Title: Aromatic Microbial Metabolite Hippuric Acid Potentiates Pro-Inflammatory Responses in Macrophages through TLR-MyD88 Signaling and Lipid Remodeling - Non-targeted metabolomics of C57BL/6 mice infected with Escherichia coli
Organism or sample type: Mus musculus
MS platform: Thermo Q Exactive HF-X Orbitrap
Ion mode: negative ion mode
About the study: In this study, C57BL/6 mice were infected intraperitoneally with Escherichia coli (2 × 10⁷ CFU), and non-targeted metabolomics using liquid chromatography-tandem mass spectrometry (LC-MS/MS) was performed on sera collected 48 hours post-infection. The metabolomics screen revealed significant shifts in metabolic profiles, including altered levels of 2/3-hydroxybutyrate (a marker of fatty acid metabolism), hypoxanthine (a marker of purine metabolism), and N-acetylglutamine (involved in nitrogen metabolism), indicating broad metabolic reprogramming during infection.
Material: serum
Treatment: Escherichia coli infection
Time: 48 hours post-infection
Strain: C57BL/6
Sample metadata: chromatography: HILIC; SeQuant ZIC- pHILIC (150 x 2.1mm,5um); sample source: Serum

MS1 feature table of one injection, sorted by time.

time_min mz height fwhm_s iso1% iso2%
6.96 160.8421 6.4e5 4 - -
6.96 322.9887 3.7e5 12 - -
6.96 324.9867 3.4e5 12 - -
6.96 293.9973 3.3e5 39 - -
6.96 445.6998 3.2e5 10 75 -
6.96 326.9613 2.3e5 24 - -
6.98 93.0346 3.4e6 6 - -
6.98 256.0596 3.3e6 19 - -
6.98 157.1234 1.6e6 34 - -
6.98 91.0221 1.6e6 8 - -
6.98 84.0091 1.6e6 9 - -
6.98 294.9936 1.4e6 38 7 -
6.98 153.0306 9.5e5 12 - -
6.98 154.0371 6.5e5 25 - -
6.98 397.0656 2.6e5 11 - -
7.00 197.0821 1.9e6 9 10 -
7.00 258.0565 1.1e6 28 8 -
7.00 105.0193 9.0e5 25 - -
7.00 261.0414 7.1e5 17 18 36
7.00 414.1709 3.1e5 15 - -
7.00 495.1199 2.8e5 11 - -
7.00 268.9016 2.3e5 31 - -
7.00 204.0801 2.0e5 12 - -
7.02 116.0505 1.1e6 13 - -
7.02 96.9769 4.6e5 8 - -
7.02 348.0874 4.5e5 10 - -
7.02 142.0662 3.0e5 13 - -
7.02 377.0482 2.8e5 13 - -
7.03 93.0346 3.2e6 4 - -
7.03 239.0595 2.0e6 15 11 35
7.03 143.1077 1.7e6 8 - -
7.03 76.9701 8.6e5 10 - -
7.03 264.0879 6.4e5 8 - -
7.03 472.1296 3.3e5 16 - -
7.03 192.0337 2.7e5 21 - -
7.05 199.8052 4.0e6 4 - -
7.05 128.0353 2.7e6 15 - -
7.05 160.8421 2.6e6 4 - -
7.05 162.8392 2.2e6 4 - -
7.05 184.0712 7.3e5 4 - -
7.05 279.0391 5.9e5 6 - -
7.05 124.9914 4.1e5 9 - -
7.05 257.0630 2.4e5 26 - -
7.07 273.1015 3.8e5 39 - -
7.07 242.1036 3.7e5 53 - -
7.07 153.0921 2.6e5 16 - -
7.07 313.0043 2.1e5 13 - -
7.09 187.0977 1.1e6 9 10 -
7.09 98.9738 4.3e5 21 - -
7.09 275.1041 2.1e5 8 - -
7.11 514.2850 2.5e6 6 27 -
7.11 94.9251 1.7e6 21 - -
7.11 84.0091 1.6e6 4 - -
7.11 181.0368 9.2e5 13 - -
7.11 174.9567 6.6e5 6 - -
7.11 143.0462 6.3e5 10 - -
7.11 164.8394 2.8e5 6 - -
7.11 146.0823 2.7e5 16 - -
7.13 269.0549 3.2e6 11 8 30
7.13 179.0562 2.8e6 6 6 -
7.13 143.1077 1.4e6 9 - -
7.13 233.0781 4.3e5 11 - -
7.13 98.9740 3.7e5 4 - -
7.15 196.0650 2.3e6 26 - -
7.15 138.0196 1.9e6 15 - -
7.17 131.0462 1.5e6 8 - -
7.17 149.0455 8.1e5 9 - -
7.17 171.1027 6.3e5 8 - -
7.17 145.0618 3.1e5 10 - -
7.18 286.9122 2.6e6 24 - -
7.18 232.9248 1.7e6 24 - -
7.18 288.9092 1.1e6 24 - -
7.18 132.9543 8.5e5 37 - -
7.18 336.8987 7.8e5 40 25 -
7.18 151.0612 3.1e5 15 - -
7.18 233.9244 2.2e5 26 - -
7.20 228.9936 3.2e6 29 - -
7.20 119.0349 1.2e6 9 - -
7.22 187.0380 2.8e6 9 6 31
7.22 209.9343 1.7e6 28 - -
7.22 255.0351 1.6e6 11 4 -
7.22 210.9830 1.2e6 46 - -
7.22 474.2106 1.0e6 12 42 -
7.22 174.9567 6.9e5 9 - -
7.22 211.9313 6.7e5 24 15 -
7.22 333.0125 5.6e5 12 11 -
7.22 254.0388 4.1e5 10 - -
7.22 287.9118 3.8e5 22 - -
7.22 164.8395 3.8e5 7 - -
7.22 236.0600 2.3e5 9 - -
7.22 189.0769 2.1e5 39 - -
7.24 208.9859 3.8e6 30 - -
7.24 134.8947 2.9e6 13 - -
7.24 130.9573 2.2e6 26 - -
7.24 170.9970 1.0e6 62 - -
7.24 172.9579 8.1e5 30 - -
7.24 87.0088 7.8e5 38 - -
7.24 157.0870 5.4e5 8 - -
7.24 98.9738 5.2e5 7 - -
7.24 212.9286 4.1e5 24 - -
7.24 171.0776 2.4e5 17 - -
7.24 237.0245 2.4e5 12 - -
7.26 197.8081 4.0e6 4 - -
7.26 167.0229 3.4e6 7 - -
7.26 195.8110 2.8e6 6 - -
7.26 199.8051 2.1e6 4 - -
7.26 162.8392 1.5e6 4 - -
7.26 514.2852 1.3e6 8 - -
7.26 96.9768 3.9e5 8 - -
7.26 164.8369 3.7e5 4 - -
7.26 96.9620 2.6e5 7 - -
7.26 154.9474 2.5e5 27 - -
7.26 215.0563 2.3e5 9 - -
7.28 173.0092 1.2e6 13 - -
7.28 314.9056 9.3e5 36 - -
7.28 185.0223 4.5e5 29 - -
7.28 152.0484 3.5e5 12 - -
7.30 122.0855 1.9e6 13 - -
7.30 212.0235 1.0e6 8 - -
7.30 239.0038 7.5e5 8 - -
7.30 316.9810 3.3e5 10 - -
7.32 187.0379 1.3e6 6 - -
7.32 98.9649 2.9e5 13 - -
7.33 162.8392 3.2e6 4 - -
7.33 160.8421 3.2e6 4 - -
7.33 197.8080 2.4e6 4 - -
7.33 199.8051 1.1e6 4 - -
7.33 218.1036 3.0e5 10 - -
7.33 209.9893 2.7e5 57 - -
7.35 228.9936 3.9e6 9 - -
7.35 191.0199 3.8e6 18 - -
7.35 168.0262 6.5e5 7 - -
7.35 245.0004 4.4e5 6 - -
7.35 114.0196 3.9e5 8 - -
7.35 228.0097 2.6e5 44 - -
7.37 132.0302 3.6e5 8 - -
7.39 163.0249 8.2e5 9 - -
7.41 72.9431 1.6e6 13 - -
7.41 181.0290 1.5e6 11 - -
7.43 173.0092 3.5e6 12 6 -
7.43 120.0698 1.1e6 11 - -
7.43 174.9567 8.2e5 10 - -
7.43 229.0486 2.3e5 8 - -
7.45 134.8947 4.2e6 6 - -
7.45 142.9986 1.4e6 17 - -
7.45 150.0327 8.5e5 10 - -
7.45 215.0927 6.8e5 13 - -
7.45 306.0131 3.6e5 24 - -
7.46 135.8947 4.5e5 43 - -
7.46 178.0544 4.2e5 53 - -
7.46 304.0161 4.0e5 30 - -
7.46 257.9250 4.0e5 37 - -
7.46 254.9389 3.1e5 11 - -
7.46 166.8339 2.8e5 8 - -
7.46 152.8837 2.6e5 13 - -
7.46 364.8895 2.5e5 7 - -
7.48 196.0650 2.7e6 26 - -
7.48 128.0353 2.0e6 29 - -
7.48 324.0727 1.7e6 8 15 -
7.48 287.0524 1.1e6 7 13 -
7.48 169.0983 1.1e6 68 11 -
7.48 218.1035 8.3e5 4 - -
7.48 184.0712 7.2e5 4 - -
7.48 111.0200 6.6e5 9 - -
7.48 198.8085 6.2e5 4 - -
7.48 279.0391 5.7e5 4 - -
7.48 155.8657 4.3e5 9 - -
7.48 166.8367 4.1e5 10 - -
7.48 152.0298 2.8e5 9 - -
7.48 108.9019 2.6e5 22 - -
7.48 168.8320 2.3e5 10 - -
7.48 150.8866 2.3e5 22 - -
7.50 94.9252 3.3e6 9 - -
7.50 165.0406 1.8e6 13 5 -
7.50 215.0330 1.3e6 6 - -
7.50 166.8350 6.3e5 11 - -
7.50 152.9959 5.9e5 7 - -
7.50 329.9228 5.4e5 34 - -
7.50 311.9123 5.2e5 35 - -
7.50 134.8648 5.2e5 25 - -
7.50 319.0454 3.1e5 6 - -
7.50 216.0879 2.3e5 12 - -
7.52 70.9461 3.0e6 7 - -
7.52 72.9431 2.5e6 8 - -
7.52 258.9212 1.6e6 33 - -
7.52 198.9544 1.1e6 13 - -
7.52 252.9418 6.7e5 16 - -
7.52 145.0507 6.4e5 9 - -
7.52 288.1455 4.8e5 9 - -
7.52 151.0261 4.7e5 7 - -
7.52 346.1623 3.4e5 10 - -
7.52 324.1222 2.7e5 10 - -
7.52 100.9710 2.6e5 31 - -
7.52 380.9057 2.4e5 13 - -
7.52 197.9580 2.4e5 24 - -
7.52 440.8724 2.4e5 13 - -
7.54 174.9567 1.1e6 22 - -
7.54 538.2586 6.2e5 9 80 -
7.54 74.9402 5.1e5 11 - -
7.54 140.9759 2.4e5 6 - -
7.54 156.9461 2.3e5 29 - -
7.54 142.9729 2.1e5 8 - -
7.56 312.9086 2.3e6 33 25 -
7.56 330.9192 2.2e6 35 23 45
7.56 276.9318 5.5e5 36 - -
7.56 341.1469 4.2e5 8 18 -
7.56 259.9209 3.1e5 17 - -
7.56 234.9312 2.6e5 17 - -
7.56 161.0568 2.4e5 4 - -
7.58 239.0039 1.4e6 7 - -
7.58 168.0778 1.4e6 7 8 -
7.58 316.9811 6.4e5 6 - -
7.58 238.0075 3.1e5 6 - -
7.58 283.0301 2.6e5 8 - -
7.58 335.9024 2.1e5 16 - -
7.58 136.8631 2.1e5 11 - -
7.60 138.0196 2.1e6 11 - -
7.60 130.9573 1.7e6 12 - -
7.60 143.1077 1.5e6 22 - -
7.60 147.0299 1.4e6 55 - -
7.60 111.0088 9.4e5 33 - -
7.60 132.8678 9.0e5 43 - -
7.60 230.1035 7.5e5 9 - -
7.60 196.0747 5.9e5 8 - -
7.60 205.1312 4.8e5 8 - -
7.60 204.9949 3.9e5 8 - -
7.60 146.0823 3.9e5 10 - -
7.60 167.0147 3.1e5 12 - -
7.60 334.9919 2.9e5 6 - -
7.60 361.0076 2.4e5 7 - -
7.60 213.0538 2.2e5 6 - -
7.60 268.9017 2.1e5 3 - -
7.61 129.0194 4.1e6 11 - -
7.61 191.0199 4.1e6 6 7 -
7.61 134.8947 4.0e6 11 - -
7.61 208.9860 2.9e6 7 - -
7.61 84.0091 1.9e6 15 - -
7.61 142.9986 1.5e6 12 8 -
7.61 136.8916 1.3e6 31 - -
7.61 211.0014 1.2e6 7 - -
7.61 202.9979 9.5e5 7 - -
7.61 226.0126 9.0e5 35 - -
7.61 149.0455 6.9e5 6 - -
7.61 167.0163 6.6e5 8 - -
7.61 330.1311 6.0e5 9 11 -
7.61 303.0585 6.0e5 4 - -
7.61 246.0985 5.1e5 6 - -
7.61 179.0562 4.3e5 8 - -
7.61 379.0302 3.4e5 6 - -
7.61 152.1200 3.3e5 10 - -
7.61 161.0092 2.5e5 8 - -
7.61 123.0452 2.3e5 4 - -
7.61 132.9002 2.1e5 30 - -
7.61 246.9474 2.1e5 4 - -
7.63 157.1234 1.9e6 8 - -
7.63 168.0181 1.6e6 6 - -
7.63 121.0295 1.4e6 40 - -
7.63 76.9701 1.0e6 24 - -
7.63 224.9799 6.7e5 6 - -
7.63 112.9880 6.3e5 13 - -
7.63 272.9442 3.3e5 3 - -
7.63 270.9462 2.9e5 4 - -
7.65 116.0717 1.6e6 13 - -
7.65 124.0152 9.4e5 6 - -
7.67 93.0346 3.4e6 7 - -
7.67 187.1089 5.3e5 16 15 -
7.67 116.9285 2.9e5 7 - -
7.67 167.8365 2.5e5 8 - -
7.69 357.0318 2.4e6 12 13 -
7.69 167.0166 1.8e6 6 - -
7.69 167.0046 3.7e5 7 - -
7.69 378.1092 3.0e5 16 - -
7.69 335.0373 2.5e5 7 - -
7.69 167.0302 2.4e5 8 - -
7.71 143.1077 1.8e6 7 - -
7.71 173.0820 5.2e5 16 - -
7.73 219.1756 3.8e6 33 - -
7.73 89.0245 3.8e6 9 - -
7.73 168.0182 3.3e6 6 - -
7.73 138.0197 2.3e6 6 - -
7.73 222.0985 2.0e6 7 10 -
7.73 180.0667 1.8e6 3 - -
7.73 124.0152 1.3e6 9 5 -
7.73 336.0470 1.1e6 13 - -
7.73 189.0031 7.1e5 10 - -
7.73 83.7642 3.0e5 13 - -
7.73 328.1264 2.8e5 8 - -
7.73 166.3944 2.7e5 9 - -
7.73 167.6513 2.4e5 9 - -
7.75 91.0221 2.0e6 43 - -
7.75 96.9773 5.9e5 11 - -
7.75 83.7634 3.9e5 15 - -
7.76 199.8051 3.4e6 6 - -
7.76 245.1144 6.0e5 10 10 -
7.76 160.0981 3.5e5 10 - -
7.76 166.0135 3.4e5 17 - -
7.76 266.9466 2.5e5 19 - -
7.78 231.1549 2.4e6 11 8 -
7.78 129.0194 2.3e6 11 - -
7.78 95.9802 9.6e5 232 - -
7.78 337.0542 3.9e5 13 - -
7.78 167.0396 2.5e5 6 - -
7.80 93.0346 3.9e6 36 - -
7.80 138.0196 2.5e6 8 - -
7.80 181.0700 2.0e6 4 - -
7.80 157.1234 2.0e6 10 12 -
7.80 121.0295 1.7e6 28 - -
7.80 359.0485 1.4e6 21 - -
7.80 377.0589 5.7e5 15 - -
7.80 167.0288 2.5e5 10 - -
7.80 185.0126 2.1e5 11 - -
7.82 165.0194 5.2e5 16 - -
7.82 413.0719 4.9e5 8 - -
7.82 341.1720 2.9e5 8 - -
7.82 158.1187 2.4e5 12 - -
7.82 220.1192 2.1e5 9 - -
7.84 350.2285 2.8e5 9 - -
7.86 196.0649 2.5e5 9 - -
7.88 208.9347 1.9e6 10 - -
7.88 87.0088 1.3e6 10 - -
7.88 76.9701 1.2e6 18 - -
7.88 195.0510 1.1e6 3 - -
7.88 210.9317 7.5e5 10 - -
7.88 246.0574 5.1e5 8 - -
7.88 272.0545 4.8e5 8 - -
7.88 238.0254 4.3e5 7 17 28
7.88 202.0487 4.2e5 11 - -
7.88 163.0401 3.0e5 10 - -
7.88 286.9122 2.4e5 13 - -
7.89 191.0198 3.5e6 7 - -
7.89 391.1549 6.9e5 11 20 38
7.89 383.1229 6.3e5 7 20 -
7.89 189.0906 3.6e5 10 - -
7.89 370.0771 2.5e5 12 - -
7.91 147.0299 2.6e6 8 - -
7.91 143.1077 1.9e6 16 - -
7.91 193.0134 7.2e5 8 - -
7.91 116.0353 4.2e5 15 - -
7.91 338.1110 3.7e5 8 17 -
7.91 354.0322 3.4e5 11 - -
7.93 84.0091 2.2e6 19 - -
7.93 360.0929 5.6e5 10 15 -
7.93 171.0663 2.4e5 36 - -
7.95 116.9285 1.0e6 9 - -
7.95 164.0388 6.7e5 10 - -
7.95 140.0717 2.3e5 52 - -
7.97 114.0309 9.5e5 12 - -
7.97 96.9774 6.8e5 138 - -
7.97 347.0472 2.5e5 9 - -
7.97 217.0486 2.1e5 15 - -
7.97 158.0337 2.0e5 12 - -
7.99 89.0245 3.0e6 10 - -
7.99 194.9060 1.2e6 15 - -
7.99 95.9802 9.9e5 10 - -
7.99 363.0798 9.1e5 9 12 -
7.99 97.0043 8.1e5 14 - -
7.99 336.8987 5.9e5 27 24 13
7.99 315.0811 4.5e5 11 10 -
7.99 195.0564 2.7e5 10 - -
8.01 101.0608 1.3e6 58 - -
8.01 95.9802 1.0e6 135 - -
8.01 337.0630 9.3e5 8 9 -
8.01 368.1248 8.2e5 12 12 15
8.01 376.0060 2.8e5 12 - -
8.01 179.0188 2.1e5 14 - -
8.03 299.0249 1.0e6 11 4 -
8.03 385.1164 4.1e5 10 13 -
8.03 258.9212 2.7e5 26 - -
8.03 274.1047 2.4e5 10 - -
8.03 399.0955 2.1e5 8 - -
8.05 87.0088 2.0e6 10 - -
8.05 76.9701 1.2e6 7 - -
8.05 377.0025 1.1e6 14 - -
8.05 395.0129 3.8e5 11 - -
8.05 387.0786 2.8e5 11 - -
8.05 298.0285 2.5e5 12 - -
8.06 102.0561 4.0e6 12 4 -
8.06 181.0719 2.8e6 11 6 -
8.06 332.1255 9.3e5 11 20 -
8.08 363.0233 6.5e5 12 11 -
8.08 195.0460 2.4e5 9 - -
8.10 173.0932 3.0e6 7 6 -
8.10 172.9580 2.3e6 10 - -
8.10 135.9710 2.4e5 69 - -
8.10 390.9818 2.2e5 29 - -
8.12 272.8835 2.5e5 18 - -
8.14 84.0091 2.5e6 20 - -
8.14 194.9060 1.5e6 7 - -
8.14 182.0321 9.2e5 9 5 -
8.14 145.0143 8.3e5 50 - -
8.14 232.9249 4.6e5 26 - -
8.14 383.1007 3.7e5 10 - -
8.14 383.0472 3.3e5 24 24 -
8.14 369.1213 3.2e5 10 - -
8.16 219.1756 3.4e6 12 - -
8.16 91.0221 1.9e6 26 - -
8.16 170.9970 7.4e5 42 - -
8.16 254.0156 6.1e5 27 - -
8.16 154.9474 4.5e5 16 - -
8.18 89.0245 3.0e6 9 - -
